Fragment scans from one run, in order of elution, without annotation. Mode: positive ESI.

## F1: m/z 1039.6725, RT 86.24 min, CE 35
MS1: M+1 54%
502.4037	38
520.3037	100
534.3757	6
703.2806	14
980.4930	2

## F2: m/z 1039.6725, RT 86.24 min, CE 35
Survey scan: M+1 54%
502.4166	36
503.4628	11
520.3210	100
521.3653	32
534.2086	5
535.3380	2
703.3076	15
704.4174	7

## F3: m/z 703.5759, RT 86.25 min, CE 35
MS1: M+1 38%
339.2495	3
365.3120	16
626.3774	9
644.4960	2
685.5034	100

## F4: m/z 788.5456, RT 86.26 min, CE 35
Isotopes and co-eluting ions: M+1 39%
603.5690	21
604.6307	100

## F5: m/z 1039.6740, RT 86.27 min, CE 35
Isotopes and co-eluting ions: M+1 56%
502.3941	34
503.5061	9
520.3751	100
521.2990	22
534.2491	7
703.2937	13
704.4038	5
980.4564	2

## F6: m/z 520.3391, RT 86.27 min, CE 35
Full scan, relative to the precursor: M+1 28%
183.9992	80
185.0677	26
186.0635	17
503.3856	100
504.5104	83

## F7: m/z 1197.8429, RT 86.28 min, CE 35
502.4158	16
503.4254	3
520.3918	49
521.3616	6
534.0803	3
678.4129	100
679.4491	28
692.4913	6
693.4459	3
703.3713	7
861.3658	24
862.3416	5
1014.2476	2
1138.7214	9

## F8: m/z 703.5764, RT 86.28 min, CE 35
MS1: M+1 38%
401.0840	76
448.3027	49
513.8769	41
563.3723	52
567.5359	11
635.5534	97
686.3940	60
687.7120	100
696.8539	54

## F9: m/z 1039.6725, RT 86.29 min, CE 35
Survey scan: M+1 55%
502.4118	31
503.5717	11
520.3173	100
521.3182	34
534.3162	5
535.4786	3
703.3420	13
704.2936	5
980.5111	3

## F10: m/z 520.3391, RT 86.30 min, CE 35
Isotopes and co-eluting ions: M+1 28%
184.0140	60
185.0636	25
186.0837	14
502.5840	6
503.5999	24
504.3979	100

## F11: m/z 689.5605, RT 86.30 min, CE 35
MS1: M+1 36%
376.3837	3
386.6999	3
502.4893	2
585.6105	4
612.1461	6
629.5747	2
671.4394	100

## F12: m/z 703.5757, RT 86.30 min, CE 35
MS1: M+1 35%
353.2254	4
365.3929	9
450.4409	4
494.7271	3
563.3313	5
626.6634	5
627.8328	6
685.4744	100
686.5590	34

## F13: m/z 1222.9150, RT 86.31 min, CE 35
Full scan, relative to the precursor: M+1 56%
502.5648	4
520.3486	16
534.0900	4
685.3595	3
703.3800	100
877.9667	4
886.6165	5
890.1224	4
963.2010	3
1163.6409	5

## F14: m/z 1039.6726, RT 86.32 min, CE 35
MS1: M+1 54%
502.4507	24
504.6053	11
520.2878	58
521.3075	100
522.4500	37
534.4504	7
535.3582	4
703.3193	6
704.2076	12
705.3504	12
981.3855	6

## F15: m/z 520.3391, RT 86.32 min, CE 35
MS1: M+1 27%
184.0160	70
185.0225	24
186.0816	18
502.4501	5
503.5408	50
504.4649	100

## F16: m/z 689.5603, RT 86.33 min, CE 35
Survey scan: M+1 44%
376.3821	7
408.2455	2
506.4735	3
541.5093	2
545.4183	2
612.6797	7
671.4456	100

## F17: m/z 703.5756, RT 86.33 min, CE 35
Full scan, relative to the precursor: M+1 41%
364.1425	5
365.2919	4
563.4476	3
568.4349	3
626.3954	6
650.4866	2
667.3851	3
668.0362	5
685.4516	100
686.5397	22

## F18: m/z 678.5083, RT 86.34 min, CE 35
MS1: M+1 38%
363.9505	27
364.9598	35
466.4349	23
478.4489	18
496.4598	100
509.6945	55
510.6103	18
511.6197	16
574.5363	44
575.3663	64
605.6062	42
623.5530	24
660.4980	78
661.2603	32

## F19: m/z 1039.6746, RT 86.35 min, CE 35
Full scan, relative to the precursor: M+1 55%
502.3813	31
503.4449	30
504.5410	12
520.4218	100
521.3619	96
522.2738	53
532.5522	2
534.3266	5
535.5977	8
703.3927	8
704.3823	13
705.3439	15
981.6339	5
982.4563	3

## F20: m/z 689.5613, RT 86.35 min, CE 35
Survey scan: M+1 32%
377.2409	2
553.0773	3
577.2943	2
612.5242	10
671.4183	100
672.0806	5

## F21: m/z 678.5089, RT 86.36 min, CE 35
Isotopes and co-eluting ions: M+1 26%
365.6826	34
422.6724	100
478.0982	45
501.0126	84
514.1399	13
640.8237	19
660.5226	26

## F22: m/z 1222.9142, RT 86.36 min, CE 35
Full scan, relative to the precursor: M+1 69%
502.3219	7
520.2353	16
703.3557	100
886.4719	4
989.7972	3
991.2554	2
1089.9852	11

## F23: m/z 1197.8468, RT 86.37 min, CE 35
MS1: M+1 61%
502.4600	16
520.3231	36
534.4846	3
644.2074	5
678.3729	100
692.5215	6
703.5383	7
802.6371	3
861.3916	16
1016.5942	3
1137.4497	3
1138.7571	9

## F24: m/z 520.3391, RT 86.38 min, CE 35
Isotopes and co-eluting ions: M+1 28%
183.9813	83
502.4215	100

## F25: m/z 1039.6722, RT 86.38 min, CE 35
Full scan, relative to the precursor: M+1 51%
502.3754	30
503.3755	33
504.4824	5
520.3319	100
521.3037	96
522.3779	18
534.4938	9
535.4490	4
703.2835	11
704.3425	17
705.3414	3
981.4995	5

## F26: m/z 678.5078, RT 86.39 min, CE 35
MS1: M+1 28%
359.3057	15
450.1342	45
470.7023	34
496.4330	39
537.5646	24
661.4431	100

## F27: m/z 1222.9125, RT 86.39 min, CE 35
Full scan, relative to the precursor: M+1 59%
502.3323	17
520.3212	22
685.8789	3
703.3704	100
763.9551	4
766.0742	3
858.2854	3
878.0314	3
886.5881	5
978.2903	4
1060.5331	5
1090.2765	4

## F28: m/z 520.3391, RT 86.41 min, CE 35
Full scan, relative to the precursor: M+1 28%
183.9995	90
502.5053	100

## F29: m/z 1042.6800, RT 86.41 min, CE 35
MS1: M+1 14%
445.6979	4
502.8210	13
503.5569	21
504.4384	38
505.6677	11
520.2266	87
521.3210	100
522.3550	97
523.3096	22
639.7236	13
704.0487	10
705.2917	6
706.3832	13
983.4170	7

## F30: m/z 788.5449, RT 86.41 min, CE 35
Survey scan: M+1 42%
603.7503	48
604.6874	100

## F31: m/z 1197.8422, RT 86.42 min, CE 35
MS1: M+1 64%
502.3410	14
520.3386	40
534.4348	5
677.2316	7
678.4858	100
692.6151	9
703.3767	3
860.8174	5
861.4615	23
1138.4519	3

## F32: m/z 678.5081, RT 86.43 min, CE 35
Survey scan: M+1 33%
260.2088	28
422.4612	100
441.4817	12
468.5027	17
469.1537	11
478.7384	16
479.5436	36
496.6000	29
538.9076	25
618.8097	16
619.4344	15
644.2441	38
661.7122	76
673.4675	25

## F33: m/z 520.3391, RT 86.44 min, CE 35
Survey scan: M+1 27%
183.9765	77
502.4029	100

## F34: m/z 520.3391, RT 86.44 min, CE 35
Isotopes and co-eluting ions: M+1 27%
183.9996	72
185.0669	3
502.4297	100
503.4270	25

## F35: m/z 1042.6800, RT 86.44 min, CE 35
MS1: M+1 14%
502.4694	14
503.3818	44
504.4327	22
505.4811	18
520.2505	51
521.2530	100
522.3265	72
523.3884	35
535.4492	4
536.2733	7
645.8429	5
703.9306	7
705.3972	18
982.9204	3

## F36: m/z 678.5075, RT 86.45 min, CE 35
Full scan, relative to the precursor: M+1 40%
263.3322	17
422.4100	34
423.1749	56
441.4891	22
450.2693	48
478.0858	14
491.3774	13
496.3367	100
503.7786	23
593.3803	28
628.4080	30
650.5019	21
660.6053	41
662.6746	18

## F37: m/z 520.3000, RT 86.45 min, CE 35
183.9968	75
502.4660	100

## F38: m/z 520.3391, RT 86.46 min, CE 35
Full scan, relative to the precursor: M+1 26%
183.9857	69
184.9880	4
502.4379	100
503.4108	28

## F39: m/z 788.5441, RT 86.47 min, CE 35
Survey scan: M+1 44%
603.5002	100
604.1485	3

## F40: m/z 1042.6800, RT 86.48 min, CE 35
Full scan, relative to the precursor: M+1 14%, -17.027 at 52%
502.3374	18
503.5156	50
504.5389	41
505.3988	23
520.2688	28
521.3312	91
522.3314	100
523.4206	35
646.2922	11
647.3962	8
704.5697	18
706.2953	19
856.3556	11
983.4996	4

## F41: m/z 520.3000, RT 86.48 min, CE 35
183.9862	85
502.4078	100

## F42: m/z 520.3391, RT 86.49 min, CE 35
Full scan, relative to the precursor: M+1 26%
183.9972	52
502.4186	100
503.4097	17

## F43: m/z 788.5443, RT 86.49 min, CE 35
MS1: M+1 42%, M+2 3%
603.5147	100

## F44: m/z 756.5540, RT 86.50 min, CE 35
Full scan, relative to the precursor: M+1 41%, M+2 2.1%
244.2768	38
476.6625	92
478.3320	43
496.7815	72
500.7372	58
529.3885	34
541.1094	46
566.2905	22
599.4521	55
614.2640	100
615.0766	89
639.5215	22
675.4533	76
738.9376	24

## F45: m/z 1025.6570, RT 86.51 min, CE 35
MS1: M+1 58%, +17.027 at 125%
809.0631	100
1006.7605	52

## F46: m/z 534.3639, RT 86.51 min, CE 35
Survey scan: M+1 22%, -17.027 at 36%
263.1880	23
337.3004	26
355.2183	100
362.6721	3
467.3079	3
475.4132	3
499.3724	20
516.4822	77
517.3167	17

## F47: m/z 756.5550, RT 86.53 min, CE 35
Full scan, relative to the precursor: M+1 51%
291.9471	57
476.3327	27
494.1647	29
496.0204	23
500.4548	42
518.2817	89
531.3796	23
565.2513	36
614.7836	100
615.6217	68
701.0808	26

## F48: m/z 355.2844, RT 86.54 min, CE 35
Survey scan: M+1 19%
179.1829	4
245.2740	38
247.1387	11
259.0129	2
263.2102	100
265.2311	17
281.1743	21
283.3275	3
313.2932	6
319.3942	4
337.2485	81

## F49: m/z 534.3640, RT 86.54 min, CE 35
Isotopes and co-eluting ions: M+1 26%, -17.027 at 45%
245.2959	4
263.1160	12
281.0120	3
337.3536	16
355.1143	100
498.8008	2
499.4562	10
516.2788	20
517.0129	27

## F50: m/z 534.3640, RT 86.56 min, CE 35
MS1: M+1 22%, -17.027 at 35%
263.1762	17
337.3137	12
355.1621	100
499.3429	13
516.3276	36
517.0124	26
525.2231	3

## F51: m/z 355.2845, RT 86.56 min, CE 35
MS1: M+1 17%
119.0000	3
139.1633	3
162.9583	11
179.0872	3
198.9563	2
211.1360	3
217.2223	4
245.2303	60
247.2594	9
263.2681	100
265.1627	24
281.1691	30
283.3410	8
336.7778	14

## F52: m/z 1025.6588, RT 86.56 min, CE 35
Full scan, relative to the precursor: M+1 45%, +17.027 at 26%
390.3081	100
520.5927	26
653.4967	33
731.4370	46

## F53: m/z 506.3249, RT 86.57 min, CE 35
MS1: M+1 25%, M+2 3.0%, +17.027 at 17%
170.0551	6
337.3501	26
488.2883	100

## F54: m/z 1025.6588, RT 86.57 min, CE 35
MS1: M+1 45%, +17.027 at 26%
751.8690	68
870.3723	42
947.0281	100
982.4089	58

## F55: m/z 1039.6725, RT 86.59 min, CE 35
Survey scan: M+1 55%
502.4730	33
520.3073	100
534.3567	8
703.3313	16
980.5505	3

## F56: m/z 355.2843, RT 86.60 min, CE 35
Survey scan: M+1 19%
135.0663	2
165.0784	3
245.2659	38
247.2726	6
263.2621	100
265.2630	21
281.1795	25
299.1573	3
313.3541	5
314.3213	2
319.2776	2
337.3513	69

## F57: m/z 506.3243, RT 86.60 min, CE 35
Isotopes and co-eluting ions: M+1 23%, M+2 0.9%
170.0707	8
337.3456	21
488.2695	100

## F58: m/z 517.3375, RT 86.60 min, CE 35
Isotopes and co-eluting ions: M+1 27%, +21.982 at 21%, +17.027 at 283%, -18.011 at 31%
252.9792	8
256.8929	7
317.9064	2
355.3653	11
373.1718	13
417.4432	3
425.1187	5
458.1451	4
463.6605	3
480.6711	11
484.9635	2
499.4066	100

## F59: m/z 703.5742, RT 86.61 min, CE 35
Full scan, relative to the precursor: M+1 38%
364.2703	17
538.0378	3
577.7115	7
626.2907	6
671.2369	2
685.5314	100

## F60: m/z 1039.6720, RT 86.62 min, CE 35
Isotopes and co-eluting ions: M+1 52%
502.5284	27
520.3628	100
534.3481	9
703.3759	15

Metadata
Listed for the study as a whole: food metagenome, blank sample
Mass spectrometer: LTQ-FT (Thermo Fisher Scientific)
Sample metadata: organism: food metagenome; food: Bread
Title: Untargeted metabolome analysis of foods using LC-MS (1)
